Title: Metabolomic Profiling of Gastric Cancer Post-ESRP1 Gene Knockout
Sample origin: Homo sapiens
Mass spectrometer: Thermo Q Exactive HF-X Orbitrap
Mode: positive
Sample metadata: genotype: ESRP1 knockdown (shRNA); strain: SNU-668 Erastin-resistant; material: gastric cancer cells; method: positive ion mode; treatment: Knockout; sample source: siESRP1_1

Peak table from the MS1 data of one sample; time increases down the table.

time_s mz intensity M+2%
44 112.0507 1.9e6 -
44 372.5439 1.2e6 -
44 269.1601 1.1e6 -
44 233.1128 9.3e5 -
44 193.0019 9.3e5 -
44 224.1277 5.7e6 -
44 136.0617 2.3e6 -
44 324.0583 1.7e6 -
44 230.1131 8.5e5 -
44 135.0839 8.0e5 -
45 348.0695 8.9e6 -
45 178.0530 2.1e6 -
45 428.0360 2.1e6 -
45 137.0742 1.3e6 -
45 205.0284 9.7e5 -
45 370.0515 9.0e5 -
45 364.0643 1.4e7 -
45 200.0401 3.9e6 -
45 386.0462 3.1e6 -
45 176.0551 2.9e6 -
45 131.0188 1.8e6 -
45 402.0203 1.8e6 -
45 214.0108 1.1e6 -
45 368.0282 1.1e6 -
45 124.0393 9.2e5 -
45 172.0452 8.7e5 -
46 104.0531 1.0e7 -
46 330.0721 7.7e6 -
46 346.0465 4.9e6 -
46 198.0370 3.7e6 -
46 286.0962 3.7e6 -
46 148.0424 3.6e6 -
46 172.0400 3.1e6 -
46 87.0267 2.2e6 -
46 137.0388 1.5e6 -
46 179.0482 1.3e6 -
46 244.0661 8.5e5 -
46 151.0577 1.8e6 -
46 154.0347 9.6e5 -
47 352.0540 1.0e6 -
47 82.0656 1.0e7 -
47 233.0585 1.1e6 -
47 331.0757 1.1e6 -
47 132.1079 9.7e5 -
48 137.0491 5.1e6 -
48 87.0445 7.9e5 -
48 96.0446 1.1e6 -
50 82.5375 4.3e6 -
50 132.0959 1.2e6 -
50 144.6049 8.0e5 -
51 189.1231 2.2e6 -
51 123.0797 1.2e6 -
51 664.1155 7.9e6 7
51 332.5610 7.5e6 -
51 124.0524 1.2e6 -
51 542.0672 1.2e6 -
51 123.0604 1.1e6 -
51 686.0967 1.4e6 -
51 88.1125 1.4e6 -
51 247.1283 1.2e6 -
51 123.0300 9.7e5 -
51 225.1311 9.1e5 -
51 123.0609 8.3e5 -
52 175.1075 5.9e6 -
52 259.0933 1.8e6 -
52 196.9834 1.2e6 -
52 96.0447 1.2e6 -
52 273.1606 8.3e5 -
53 273.0836 5.7e6 -
53 182.1034 1.2e6 -
53 98.5123 8.6e5 -
53 295.0656 1.2e7 -
53 138.0427 7.3e6 -
53 268.1398 5.7e6 -
53 318.1188 2.7e6 -
53 246.1443 2.5e6 -
53 282.1190 1.8e6 -
53 205.0203 1.5e6 -
53 181.0094 1.4e6 -
54 82.0656 1.1e7 -
54 102.0916 6.1e6 -
54 311.0394 4.4e6 8
54 119.0353 2.2e6 -
54 110.0351 2.0e6 -
54 223.0310 7.9e5 -
54 119.0492 3.3e6 -
55 114.0735 8.0e6 -
55 82.0656 1.2e7 -
55 132.0958 2.4e6 -
55 132.1110 1.1e6 -
55 248.1487 9.3e5 -
56 88.0761 5.7e6 -
56 110.0089 3.3e6 -
56 83.0379 1.2e6 -
56 82.5375 6.6e6 -
57 132.1307 2.4e6 -
57 81.0533 1.4e6 -
58 94.0454 2.7e6 -
58 102.0916 6.4e6 -
58 219.1335 3.2e6 -
58 83.0608 1.9e6 -
58 113.9638 1.2e6 -
59 82.5375 6.7e6 -
59 91.0546 6.1e6 -
59 132.0958 3.5e6 -
59 102.0552 1.2e6 -
59 83.5363 1.2e6 -
59 175.0224 8.1e5 -
60 213.1229 2.7e6 -
60 73.5323 1.5e6 -
61 269.1602 1.4e6 -
61 280.0913 1.1e6 -
61 121.0648 5.9e6 -
61 245.0763 2.5e6 -
61 86.0935 1.4e6 -
61 365.0222 8.6e5 -
62 313.0508 2.6e6 -
62 241.1542 1.1e6 -
62 113.0347 1.2e7 -
62 267.0581 6.3e6 -
62 88.0761 6.2e6 -
62 86.1114 1.8e6 -
62 86.0998 1.5e6 -
62 283.0320 1.5e6 -
63 132.0768 6.3e6 -
63 134.0448 2.1e6 -
63 84.0953 1.1e6 -
63 230.1858 9.5e5 -
63 121.0648 6.3e6 -
63 322.0760 4.6e6 -
63 453.1701 1.2e6 -
63 503.1493 1.0e6 -
64 147.0438 9.0e6 -
64 344.0579 4.8e6 -
64 258.1095 4.7e6 -
64 360.0319 2.3e6 -
64 214.0584 8.7e5 -
64 119.0492 1.1e7 -
64 91.0546 1.0e7 -
64 95.0495 7.2e6 -
64 220.0366 3.3e6 13
64 132.1142 1.9e6 -
64 132.0657 1.5e6 -
64 118.0652 1.2e6 -
64 250.0554 9.7e5 -
64 207.9852 8.9e5 -
65 87.1002 1.4e7 -
65 149.0232 9.8e6 -
65 204.0628 6.5e6 -
65 132.1297 5.5e6 -
65 134.1060 3.4e6 -
65 137.0595 2.6e6 -
65 132.0890 1.9e6 -
65 107.0493 1.5e6 -
65 226.0445 1.1e6 -
65 108.0810 7.8e5 -
65 132.0958 5.7e6 -
65 133.0991 3.6e6 -
65 132.0723 3.6e6 -
65 111.1169 2.1e6 -
65 132.1128 2.1e6 -
65 132.1183 1.1e6 -
65 132.0845 9.8e5 -
66 260.1599 1.8e6 -
66 305.0972 7.7e5 -
66 154.0472 2.3e6 -
66 179.9904 9.8e5 -
66 327.0789 9.7e5 -
67 82.0655 9.7e6 -
67 233.1491 2.2e6 -
68 118.0863 6.6e6 -
68 123.0553 5.7e6 -
68 132.1296 5.0e6 -
68 132.0718 2.2e6 -
68 132.1048 1.2e7 -
68 91.0577 5.4e6 -
70 218.0870 8.8e5 -
71 233.1126 1.8e6 -
71 200.0764 1.3e6 -
71 154.0836 6.6e6 -
71 192.0394 1.2e6 -
71 170.0575 1.0e6 -
72 82.0656 1.0e7 -
72 176.0655 2.4e6 -
73 128.0192 8.9e6 -
73 96.9221 1.0e6 -
73 86.0825 9.8e5 -
73 112.8959 8.7e5 -
74 120.0808 5.0e6 -
74 132.0972 2.5e6 -
74 132.1286 1.6e6 -
75 103.1120 5.5e6 -
75 73.5323 1.3e6 -
76 84.0951 9.5e5 -
76 128.0193 1.0e7 -
76 121.0648 5.3e6 -
76 110.0089 4.0e6 -
76 193.0679 9.3e5 -
77 194.1174 1.8e6 -
77 118.0864 7.9e6 -
